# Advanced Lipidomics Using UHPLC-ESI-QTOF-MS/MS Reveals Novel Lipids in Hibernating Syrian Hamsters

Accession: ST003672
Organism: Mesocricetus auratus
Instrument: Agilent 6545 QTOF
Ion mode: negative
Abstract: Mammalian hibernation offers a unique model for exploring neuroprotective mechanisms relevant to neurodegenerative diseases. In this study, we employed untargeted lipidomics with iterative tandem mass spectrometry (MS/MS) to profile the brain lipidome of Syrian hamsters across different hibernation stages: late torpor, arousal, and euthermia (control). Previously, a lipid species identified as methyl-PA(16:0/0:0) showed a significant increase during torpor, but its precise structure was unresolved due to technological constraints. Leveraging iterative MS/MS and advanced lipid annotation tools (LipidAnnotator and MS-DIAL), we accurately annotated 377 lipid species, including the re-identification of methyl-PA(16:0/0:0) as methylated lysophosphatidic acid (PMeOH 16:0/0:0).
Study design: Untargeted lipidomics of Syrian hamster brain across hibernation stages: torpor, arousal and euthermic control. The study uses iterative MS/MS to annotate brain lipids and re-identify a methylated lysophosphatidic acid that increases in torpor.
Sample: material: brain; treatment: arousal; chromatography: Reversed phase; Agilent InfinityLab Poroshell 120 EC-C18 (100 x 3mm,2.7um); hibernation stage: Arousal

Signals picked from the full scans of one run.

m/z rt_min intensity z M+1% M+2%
341.198 15.45 1.3e3 - - -
427.017 15.45 3.2e3 - - -
470.031 15.45 2.5e3 - - -
619.032 15.46 9.4e2 - - -
695.545 15.46 7.7e2 - - -
842.959 15.47 8.6e2 - - -
353.202 15.50 1.2e3 - - -
731.005 15.50 7.9e2 - - -
407.186 15.52 2.1e3 - - -
413.038 15.53 9.4e2 - - -
173.080 15.55 7.9e2 - - -
146.965 15.57 2.6e3 - - -
1020.957 15.58 9.7e2 - - -
729.026 15.59 1.6e3 - - -
110.975 15.59 7.8e2 - - -
359.030 15.60 3.0e3 - - -
482.297 15.60 8.7e2 - - -
591.018 15.60 9.3e2 - - -
1030.011 15.60 7.7e2 - - -
503.205 15.61 8.8e2 - - -
818.949 15.61 7.7e2 - - -
976.928 15.64 1.1e3 - - -
567.004 15.64 8.5e2 - - -
830.959 15.64 8.1e2 - - -
1022.953 15.65 7.9e2 - - -
977.930 15.66 8.3e2 1 55 -
509.456 15.66 7.8e2 - - -
801.001 15.67 7.9e2 - - -
441.032 15.68 4.0e3 - - -
277.027 15.68 2.1e3 - - -
872.961 15.70 9.0e2 - - -
868.001 15.70 1.1e3 - - -
101.060 15.71 1.1e3 - - -
180.015 15.71 7.9e2 - - -
199.006 15.75 9.5e2 - - -
858.945 15.77 7.9e2 - - -
842.966 15.78 8.6e2 - - -
118.969 15.79 1.9e3 - - -
552.029 15.79 9.5e2 - - -
1025.043 15.81 9.7e2 - - -
225.994 15.81 7.8e2 - - -
321.210 15.81 7.8e2 - - -
446.965 15.82 1.0e3 - - -
567.000 15.82 8.8e2 - - -
857.978 15.82 7.7e2 - - -
340.202 15.83 3.9e3 - - -
257.238 15.84 3.3e3 - - -
238.073 15.85 8.7e2 - - -
471.032 15.85 7.9e2 - - -
488.969 15.90 1.0e3 - - -
282.954 15.90 9.1e2 - - -
842.963 15.90 8.0e2 - - -
815.988 15.91 8.0e2 - - -
388.028 15.93 2.8e3 - - -
853.000 15.94 9.1e2 - - -
704.985 15.94 7.9e2 - - -
955.970 16.03 1.2e3 - - -
591.016 16.04 8.0e2 - - -
813.007 16.05 1.6e3 - - -
143.021 16.05 1.2e3 - - -
119.946 16.06 1.1e3 - - -
364.956 16.06 8.8e2 - - -
595.994 16.08 1.3e3 - - -
483.021 16.09 2.8e3 - - -
373.202 16.09 9.3e2 - - -
164.888 16.09 8.8e2 - - -
731.006 16.10 8.2e2 - - -
426.365 16.10 7.8e2 - - -
482.297 16.11 8.2e2 - - -
693.278 16.15 8.1e2 - - -
818.949 16.16 9.7e2 - - -
816.960 16.17 2.1e3 - - -
157.086 16.18 7.9e2 - - -
842.960 16.21 1.0e3 - - -
566.995 16.21 8.0e2 - - -
282.952 16.25 8.8e2 - - -
746.975 16.25 8.7e2 - - -
362.980 16.26 1.8e3 - - -
213.185 16.26 1.2e3 - - -
570.972 16.28 9.7e2 - - -
633.018 16.30 3.2e3 - - -
734.962 16.32 9.7e2 - - -
482.297 16.33 8.2e2 - - -
138.019 16.35 9.8e2 - - -
417.210 16.36 7.7e2 - - -
482.319 16.39 1.1e3 - - -
187.096 16.41 1.7e3 - - -
731.006 16.42 7.7e2 - - -
814.987 16.43 2.5e3 - - -
199.097 16.43 9.1e2 - - -
321.210 16.43 8.9e2 - - -
387.217 16.43 8.1e2 - - -
265.007 16.45 2.5e3 - - -
872.948 16.45 8.6e2 - - -
775.971 16.45 8.1e2 - - -
101.060 16.46 8.5e2 - - -
636.006 16.47 9.3e2 - - -
591.025 16.47 7.7e2 - - -
139.005 16.50 8.2e2 - - -
282.952 16.53 8.4e2 - - -
526.964 16.55 8.6e2 - - -
241.179 16.55 7.9e2 - - -
185.117 16.57 7.7e2 - - -
844.950 16.60 1.5e3 - - -
605.028 16.60 1.1e3 - - -
171.101 16.62 2.1e3 - - -
242.965 16.64 8.3e2 - - -
481.025 16.65 1.2e3 - - -
282.953 16.65 8.4e2 - - -
181.991 16.65 8.1e2 - - -
734.962 16.68 8.9e2 - - -
513.020 16.70 8.9e2 - - -
914.946 16.70 8.4e2 - - -
858.948 16.71 8.1e2 - - -
340.329 16.74 9.2e2 - - -
389.999 16.75 1.4e3 - - -
832.932 16.75 8.4e2 - - -
282.954 16.78 8.1e2 - - -
117.018 16.80 7.9e2 - - -
900.943 16.81 1.6e3 - - -
180.015 16.81 7.7e2 - - -
1144.973 16.81 7.7e2 - - -
872.950 16.85 8.2e2 - - -
200.947 16.86 9.5e2 - - -
282.954 16.86 8.4e2 - - -
485.001 16.89 1.7e3 - - -
482.298 16.89 8.1e2 - - -
253.081 16.90 1.2e3 - - -
446.962 16.90 1.1e3 - - -
687.023 16.94 1.1e3 - - -
734.962 16.94 9.6e2 - - -
552.031 16.95 8.6e2 - - -
650.978 16.97 2.1e3 - - -
591.016 16.98 9.0e2 - - -
110.974 16.98 8.1e2 - - -
828.979 16.98 7.8e2 - - -
774.969 16.99 2.4e3 - - -
715.018 16.99 1.8e3 - - -
489.189 16.99 1.0e3 - - -
101.001 17.00 1.3e3 - - -
540.980 17.00 8.0e2 - - -
157.086 17.01 8.2e2 - - -
942.001 17.06 8.1e2 - - -
605.022 17.08 1.4e3 - - -
306.217 17.09 1.2e3 - - -
652.971 17.09 8.9e2 - - -
482.297 17.10 9.0e2 - - -
194.081 17.11 8.9e2 - - -
169.086 17.12 7.7e2 - - -
475.405 17.14 8.5e2 - - -
225.993 17.14 8.1e2 - - -
313.167 17.16 1.2e3 - - -
288.994 17.16 9.4e2 - - -
788.964 17.16 7.9e2 - - -
694.964 17.17 7.7e2 - - -
693.971 17.18 1.1e3 - - -
552.027 17.18 8.4e2 - - -
185.117 17.19 8.4e2 - - -
731.002 17.19 7.8e2 - - -
732.982 17.20 1.9e3 - - -
495.040 17.20 8.3e2 - - -
348.013 17.22 1.3e3 - - -
364.956 17.22 8.1e2 - - -
242.175 17.24 1.2e3 - - -
282.952 17.24 9.8e2 - - -
181.991 17.24 8.9e2 - - -
676.996 17.24 8.3e2 - - -
842.963 17.24 9.9e2 - - -
568.975 17.26 2.7e3 - - -
611.275 17.26 1.1e3 - - -
313.236 17.28 7.9e2 - - -
199.097 17.29 7.8e2 - - -
591.019 17.32 9.3e2 - - -
101.001 17.34 1.3e3 - - -
582.369 17.36 7.8e2 - - -
513.990 17.38 1.3e3 - - -
101.060 17.38 8.6e2 - - -
820.908 17.38 8.0e2 - - -
294.179 17.40 1.3e3 - - -
186.112 17.41 7.9e2 - - -
689.015 17.42 1.4e3 - - -
325.148 17.44 1.0e3 - - -
183.004 17.47 3.1e3 - - -
526.988 17.47 2.1e3 - - -
253.216 17.48 1.3e3 - - -
353.202 17.48 1.2e3 - - -
265.146 17.49 3.5e3 - - -
983.994 17.49 1.4e3 - - -
446.963 17.49 1.2e3 - - -
718.985 17.51 8.5e2 - - -
565.024 17.53 2.9e3 - - -
790.945 17.53 8.7e2 - - -
872.949 17.53 7.9e2 - - -
199.096 17.54 7.7e2 - - -
221.153 17.56 8.6e2 - - -
118.040 17.56 7.8e2 - - -
940.952 17.58 1.1e3 - - -
860.924 17.59 1.2e3 - - -
652.972 17.59 7.7e2 - - -
692.968 17.61 1.6e3 - - -
